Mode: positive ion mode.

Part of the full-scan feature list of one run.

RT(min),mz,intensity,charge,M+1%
16.51,602.564,3.3e1,-,-
16.51,217.108,2.2e1,-,-
16.51,512.524,2.1e1,-,-
16.51,430.923,1.9e1,-,-
16.51,528.547,1.8e1,-,-
16.51,659.635,1.7e1,-,-
16.51,673.668,1.5e1,-,-
16.52,678.692,3.6e1,-,-
16.52,635.638,2.6e1,-,-
16.52,577.550,2.4e1,-,-
16.52,535.512,2.1e1,-,-
16.52,482.467,1.1e1,-,-
16.52,226.951,5.0e1,-,-
16.52,652.663,2.8e1,-,-
16.52,611.638,2.1e1,-,-
16.52,419.324,1.1e1,-,-
16.53,692.699,2.4e1,-,-
16.53,182.188,1.6e1,-,-
16.53,257.141,1.2e1,-,-
16.53,259.153,1.1e1,-,-
16.54,565.545,2.5e1,-,-
16.54,572.510,2.1e1,-,-
16.55,578.570,4.9e1,-,-
16.55,636.650,3.9e1,-,-
16.55,574.538,2.6e1,-,-
16.55,628.586,2.4e1,-,-
16.55,584.597,2.2e1,-,-
16.55,694.727,1.4e1,-,-
16.56,552.547,4.6e1,-,-
16.56,510.499,3.3e1,-,-
16.56,672.652,2.7e1,-,-
16.56,649.660,2.3e1,-,-
16.56,496.486,2.1e1,-,-
16.56,401.940,1.4e1,-,-
16.57,576.547,4.6e1,-,-
16.57,217.105,2.1e1,-,-
16.57,686.664,1.7e1,-,-
16.57,326.874,1.2e1,-,-
16.57,598.441,1.0e1,-,-
16.57,185.117,1.0e1,-,-
